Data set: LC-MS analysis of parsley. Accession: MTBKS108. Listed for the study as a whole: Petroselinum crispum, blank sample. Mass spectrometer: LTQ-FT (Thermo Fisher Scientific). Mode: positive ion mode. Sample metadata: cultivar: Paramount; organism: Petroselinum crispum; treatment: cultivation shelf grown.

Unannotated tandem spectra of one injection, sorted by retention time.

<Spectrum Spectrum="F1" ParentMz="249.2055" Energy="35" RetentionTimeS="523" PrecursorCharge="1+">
<mz_values>100.913 114.885 116.965 172.959 175.042 193.136 203.090 226.942 231.119</mz_values>
<intensity_values>81 294 128 1000 135 46 60 47 162</intensity_values>
</Spectrum>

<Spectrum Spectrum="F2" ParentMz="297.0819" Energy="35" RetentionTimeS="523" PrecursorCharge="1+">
<mz_values>256.010 279.262 281.152</mz_values>
<intensity_values>41 82 1000</intensity_values>
</Spectrum>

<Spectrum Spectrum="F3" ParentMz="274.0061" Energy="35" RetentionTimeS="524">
<mz_values>198.175 218.239 233.026 255.044 256.003 258.097 260.777 261.777</mz_values>
<intensity_values>76 98 1000 90 543 76 150 83</intensity_values>
</Spectrum>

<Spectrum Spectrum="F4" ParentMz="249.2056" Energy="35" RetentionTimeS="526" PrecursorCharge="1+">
<mz_values>114.934 117.031 172.957 175.129 202.898 207.999 221.222 230.985</mz_values>
<intensity_values>357 76 1000 66 57 50 46 172</intensity_values>
</Spectrum>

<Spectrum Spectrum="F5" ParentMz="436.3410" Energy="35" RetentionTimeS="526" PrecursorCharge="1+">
<mz_values>392.057 416.216 422.816</mz_values>
<intensity_values>1000 80 43</intensity_values>
</Spectrum>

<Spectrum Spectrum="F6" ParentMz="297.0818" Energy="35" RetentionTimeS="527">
<mz_values>255.889 279.165 281.094</mz_values>
<intensity_values>70 106 1000</intensity_values>
</Spectrum>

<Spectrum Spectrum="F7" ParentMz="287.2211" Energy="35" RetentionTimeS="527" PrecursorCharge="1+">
<mz_values>124.876 143.038 185.989 188.854 203.094 208.854 225.000 231.090 241.072 245.959 266.135 269.122 271.069 281.818</mz_values>
<intensity_values>99 96 91 146 1000 100 436 180 283 369 178 696 157 113</intensity_values>
</Spectrum>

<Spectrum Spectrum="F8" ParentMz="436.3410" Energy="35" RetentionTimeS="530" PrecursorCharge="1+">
<mz_values>367.117 391.093 392.119 395.943</mz_values>
<intensity_values>34 155 1000 105</intensity_values>
</Spectrum>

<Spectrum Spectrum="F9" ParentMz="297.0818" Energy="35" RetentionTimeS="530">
<mz_values>255.716 279.322 281.151</mz_values>
<intensity_values>54 76 1000</intensity_values>
</Spectrum>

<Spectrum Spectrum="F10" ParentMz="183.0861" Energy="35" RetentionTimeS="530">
<mz_values>141.876 146.981 165.007</mz_values>
<intensity_values>1000 41 71</intensity_values>
</Spectrum>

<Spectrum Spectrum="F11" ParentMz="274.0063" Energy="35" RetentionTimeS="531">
<mz_values>190.817 230.085 231.849 232.945 238.178 256.291</mz_values>
<intensity_values>110 80 209 1000 130 353</intensity_values>
</Spectrum>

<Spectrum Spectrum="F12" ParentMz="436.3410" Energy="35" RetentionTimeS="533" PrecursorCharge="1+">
<mz_values>148.980 392.295 395.668 416.111 419.335</mz_values>
<intensity_values>43 1000 40 43 90</intensity_values>
</Spectrum>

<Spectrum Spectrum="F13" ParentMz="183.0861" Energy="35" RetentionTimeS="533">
<mz_values>141.829 146.981 165.012</mz_values>
<intensity_values>1000 45 72</intensity_values>
</Spectrum>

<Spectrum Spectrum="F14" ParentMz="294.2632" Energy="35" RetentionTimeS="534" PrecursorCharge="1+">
<mz_values>249.126 252.961 253.885</mz_values>
<intensity_values>1000 60 38</intensity_values>
</Spectrum>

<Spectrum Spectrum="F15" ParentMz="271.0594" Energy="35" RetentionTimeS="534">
<mz_values>121.003 144.944 152.978 172.049 199.156 201.099 203.192 225.174 229.158 229.988 241.993 243.159 253.019 258.963</mz_values>
<intensity_values>147 65 227 73 75 84 571 368 294 217 70 259 1000 98</intensity_values>
</Spectrum>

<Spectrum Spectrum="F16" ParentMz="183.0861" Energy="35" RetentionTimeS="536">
<mz_values>141.832 147.002 164.933</mz_values>
<intensity_values>1000 40 67</intensity_values>
</Spectrum>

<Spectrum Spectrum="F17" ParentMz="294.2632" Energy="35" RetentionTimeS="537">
<mz_values>249.067 252.904</mz_values>
<intensity_values>1000 49</intensity_values>
</Spectrum>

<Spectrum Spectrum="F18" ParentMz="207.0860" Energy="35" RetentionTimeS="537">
<mz_values>129.068 133.007 145.020 146.962 151.030 161.064 178.976 189.064 190.896 201.229</mz_values>
<intensity_values>62 636 256 70 1000 46 54 635 43 34</intensity_values>
</Spectrum>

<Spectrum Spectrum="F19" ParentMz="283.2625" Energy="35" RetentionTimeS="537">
<mz_values>89.081 94.892 123.149 132.998 135.088 149.093 177.072 221.104 236.999 255.175 265.285 267.121 268.149 269.233</mz_values>
<intensity_values>69 201 53 212 252 171 116 55 350 103 1000 555 233 54</intensity_values>
</Spectrum>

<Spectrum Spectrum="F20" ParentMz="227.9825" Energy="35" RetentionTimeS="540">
<mz_values>186.942</mz_values>
<intensity_values>1000</intensity_values>
</Spectrum>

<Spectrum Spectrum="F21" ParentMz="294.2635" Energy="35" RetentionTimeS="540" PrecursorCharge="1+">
<mz_values>249.115 252.914 253.913</mz_values>
<intensity_values>1000 76 39</intensity_values>
</Spectrum>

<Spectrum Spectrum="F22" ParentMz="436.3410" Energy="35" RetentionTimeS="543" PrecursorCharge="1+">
<mz_values>391.019</mz_values>
<intensity_values>1000</intensity_values>
</Spectrum>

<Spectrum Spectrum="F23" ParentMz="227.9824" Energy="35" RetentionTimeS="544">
<mz_values>186.918</mz_values>
<intensity_values>1000</intensity_values>
</Spectrum>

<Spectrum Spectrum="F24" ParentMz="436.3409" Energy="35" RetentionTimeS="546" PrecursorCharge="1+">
<mz_values>391.000</mz_values>
<intensity_values>1000</intensity_values>
</Spectrum>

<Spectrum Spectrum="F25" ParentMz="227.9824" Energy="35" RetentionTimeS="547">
<mz_values>186.953 216.061</mz_values>
<intensity_values>1000 32</intensity_values>
</Spectrum>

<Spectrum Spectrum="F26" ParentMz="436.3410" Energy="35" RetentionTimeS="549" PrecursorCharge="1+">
<mz_values>391.191</mz_values>
<intensity_values>1000</intensity_values>
</Spectrum>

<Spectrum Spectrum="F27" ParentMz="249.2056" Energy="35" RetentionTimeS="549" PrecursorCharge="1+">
<mz_values>100.968 114.885 116.977 152.927 173.048 174.917 189.241 202.960 205.033 231.059</mz_values>
<intensity_values>43 273 174 35 1000 115 33 103 63 199</intensity_values>
</Spectrum>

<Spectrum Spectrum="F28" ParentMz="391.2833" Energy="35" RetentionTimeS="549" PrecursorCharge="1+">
<mz_values>149.053 149.955 245.809 261.273 279.101 280.042 316.122 336.203 347.210 348.140 351.071 371.356 373.875 379.778</mz_values>
<intensity_values>1000 408 176 372 296 623 131 209 187 176 199 263 154 266</intensity_values>
</Spectrum>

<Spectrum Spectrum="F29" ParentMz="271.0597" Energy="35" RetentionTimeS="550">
<mz_values>111.010 153.007 202.997 211.178 224.995 226.927 228.265 229.962 235.098 242.256 243.055 250.135 252.220 253.166</mz_values>
<intensity_values>70 216 623 134 286 57 58 1000 127 64 63 139 291 718</intensity_values>
</Spectrum>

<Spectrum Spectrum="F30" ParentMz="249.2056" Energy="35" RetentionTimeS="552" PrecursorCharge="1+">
<mz_values>100.920 114.871 116.897 173.007 175.033 189.009 202.959 204.948 207.913 225.790 229.187 230.986</mz_values>
<intensity_values>39 314 90 1000 70 41 69 45 38 38 32 191</intensity_values>
</Spectrum>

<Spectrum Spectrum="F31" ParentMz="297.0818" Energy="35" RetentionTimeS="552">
<mz_values>251.075 255.846 279.246 281.127</mz_values>
<intensity_values>54 1000 57 938</intensity_values>
</Spectrum>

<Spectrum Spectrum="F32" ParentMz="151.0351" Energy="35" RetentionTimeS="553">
<mz_values>109.848 127.833</mz_values>
<intensity_values>1000 46</intensity_values>
</Spectrum>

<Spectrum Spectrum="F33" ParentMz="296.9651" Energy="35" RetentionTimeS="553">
<mz_values>251.176 255.908 281.145</mz_values>
<intensity_values>57 1000 667</intensity_values>
</Spectrum>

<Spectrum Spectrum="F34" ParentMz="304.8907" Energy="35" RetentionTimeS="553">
<mz_values>203.101 258.975 263.815 276.839 281.029 281.748 284.336 287.008 293.133</mz_values>
<intensity_values>42 682 1000 91 43 85 43 68 44</intensity_values>
</Spectrum>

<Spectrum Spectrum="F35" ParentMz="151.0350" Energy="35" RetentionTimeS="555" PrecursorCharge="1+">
<mz_values>127.842</mz_values>
<intensity_values>1000</intensity_values>
</Spectrum>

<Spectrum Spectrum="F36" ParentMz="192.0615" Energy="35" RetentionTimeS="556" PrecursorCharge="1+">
<mz_values>94.885 128.946 135.101 135.954 145.875 156.043 164.101 169.064 174.027 176.911 179.861 182.235</mz_values>
<intensity_values>85 148 86 275 132 519 1000 101 439 163 209 178</intensity_values>
</Spectrum>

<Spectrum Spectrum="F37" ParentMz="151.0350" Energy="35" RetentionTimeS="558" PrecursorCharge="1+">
<mz_values>127.894</mz_values>
<intensity_values>1000</intensity_values>
</Spectrum>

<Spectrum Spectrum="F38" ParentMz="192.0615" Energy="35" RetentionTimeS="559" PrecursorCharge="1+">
<mz_values>116.917 121.021 135.022 145.058 149.903 150.971 156.066 164.016 170.940 172.988 173.875 175.057 177.099 179.791</mz_values>
<intensity_values>65 52 97 84 293 641 1000 432 547 52 429 85 52 333</intensity_values>
</Spectrum>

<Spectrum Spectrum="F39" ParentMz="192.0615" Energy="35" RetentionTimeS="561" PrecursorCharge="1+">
<mz_values>95.102 151.043 156.195 164.095 174.181 180.002</mz_values>
<intensity_values>261 622 1000 875 591 709</intensity_values>
</Spectrum>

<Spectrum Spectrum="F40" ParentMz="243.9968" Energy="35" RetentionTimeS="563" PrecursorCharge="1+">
<mz_values>184.890 197.183 198.017 203.042 215.948 220.831 225.949 232.287</mz_values>
<intensity_values>1000 37 604 476 159 74 275 42</intensity_values>
</Spectrum>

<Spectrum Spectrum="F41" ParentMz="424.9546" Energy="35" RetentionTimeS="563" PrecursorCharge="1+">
<mz_values>309.053 311.016 382.988 384.000</mz_values>
<intensity_values>33 107 165 1000</intensity_values>
</Spectrum>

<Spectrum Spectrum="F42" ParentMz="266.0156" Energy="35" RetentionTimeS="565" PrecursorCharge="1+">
<mz_values>180.114 222.200 223.080 223.988 225.004 241.819 242.830</mz_values>
<intensity_values>110 81 41 106 1000 54 276</intensity_values>
</Spectrum>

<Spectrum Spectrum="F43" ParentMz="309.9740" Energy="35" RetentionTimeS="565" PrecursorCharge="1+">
<mz_values>269.013 286.718</mz_values>
<intensity_values>1000 99</intensity_values>
</Spectrum>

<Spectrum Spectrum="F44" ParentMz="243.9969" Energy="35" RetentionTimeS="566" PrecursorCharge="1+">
<mz_values>184.935 187.227 197.078 198.004 199.972 200.899 202.877 216.015 225.992</mz_values>
<intensity_values>1000 46 32 603 31 97 382 56 293</intensity_values>
</Spectrum>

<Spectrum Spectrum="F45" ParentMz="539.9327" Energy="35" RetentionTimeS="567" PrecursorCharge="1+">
<mz_values>425.094 426.097 426.948 494.024 511.914 513.056</mz_values>
<intensity_values>53 90 62 1000 392 37</intensity_values>
</Spectrum>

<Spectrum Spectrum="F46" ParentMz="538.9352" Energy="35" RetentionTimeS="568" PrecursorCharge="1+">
<mz_values>424.960 492.479 493.094 510.943</mz_values>
<intensity_values>78 77 1000 448</intensity_values>
</Spectrum>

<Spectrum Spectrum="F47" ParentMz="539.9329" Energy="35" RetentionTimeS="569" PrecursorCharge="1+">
<mz_values>425.089 426.063 493.288 493.992 511.866</mz_values>
<intensity_values>50 69 140 1000 522</intensity_values>
</Spectrum>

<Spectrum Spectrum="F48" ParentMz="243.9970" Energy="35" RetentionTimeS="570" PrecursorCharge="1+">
<mz_values>184.883 198.044 203.006 225.883</mz_values>
<intensity_values>126 65 42 1000</intensity_values>
</Spectrum>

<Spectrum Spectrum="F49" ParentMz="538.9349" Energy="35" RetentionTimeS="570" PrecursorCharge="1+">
<mz_values>425.130 493.032 510.851</mz_values>
<intensity_values>86 1000 403</intensity_values>
</Spectrum>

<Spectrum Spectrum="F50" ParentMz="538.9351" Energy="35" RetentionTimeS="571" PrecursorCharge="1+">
<mz_values>425.056 442.677 493.035 510.849</mz_values>
<intensity_values>57 30 1000 413</intensity_values>
</Spectrum>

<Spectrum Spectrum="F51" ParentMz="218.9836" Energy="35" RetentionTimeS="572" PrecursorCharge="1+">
<mz_values>173.083 200.810</mz_values>
<intensity_values>46 1000</intensity_values>
</Spectrum>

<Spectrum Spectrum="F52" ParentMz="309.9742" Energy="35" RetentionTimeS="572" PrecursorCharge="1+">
<mz_values>265.999 266.990 269.014 290.991 291.921</mz_values>
<intensity_values>114 54 1000 58 36</intensity_values>
</Spectrum>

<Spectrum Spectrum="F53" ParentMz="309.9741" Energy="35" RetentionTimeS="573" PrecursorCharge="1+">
<mz_values>126.867 223.093 263.075 264.079 265.180 266.062 267.004 269.062 282.114 282.907 286.286 286.911 291.191</mz_values>
<intensity_values>33 36 151 77 72 203 86 1000 55 62 85 106 71</intensity_values>
</Spectrum>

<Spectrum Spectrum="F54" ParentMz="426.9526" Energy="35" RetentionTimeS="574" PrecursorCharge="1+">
<mz_values>198.997 311.084 312.942 330.065 330.764 384.979 386.032 401.832 402.711</mz_values>
<intensity_values>71 71 1000 62 94 476 423 33 93</intensity_values>
</Spectrum>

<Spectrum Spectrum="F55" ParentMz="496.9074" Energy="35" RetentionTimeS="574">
<mz_values>423.105 424.031 451.020 468.233 468.869</mz_values>
<intensity_values>82 35 1000 254 122</intensity_values>
</Spectrum>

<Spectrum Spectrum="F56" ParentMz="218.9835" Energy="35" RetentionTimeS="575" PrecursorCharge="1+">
<mz_values>173.031 200.888</mz_values>
<intensity_values>75 1000</intensity_values>
</Spectrum>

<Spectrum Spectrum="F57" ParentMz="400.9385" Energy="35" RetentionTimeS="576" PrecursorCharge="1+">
<mz_values>286.955 353.950 355.064 372.930 374.046 391.077</mz_values>
<intensity_values>32 41 1000 371 56 33</intensity_values>
</Spectrum>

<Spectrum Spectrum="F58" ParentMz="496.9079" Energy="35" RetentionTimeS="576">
<mz_values>423.058 451.017 467.974 468.704</mz_values>
<intensity_values>87 1000 56 302</intensity_values>
</Spectrum>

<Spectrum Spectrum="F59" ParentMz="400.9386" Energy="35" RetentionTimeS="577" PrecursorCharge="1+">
<mz_values>286.998 352.967 353.944 355.031 371.982 372.785 373.386</mz_values>
<intensity_values>107 50 80 1000 41 458 30</intensity_values>
</Spectrum>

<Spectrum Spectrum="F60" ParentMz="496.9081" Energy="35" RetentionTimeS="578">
<mz_values>423.083 441.050 450.974 468.499</mz_values>
<intensity_values>85 34 1000 386</intensity_values>
</Spectrum>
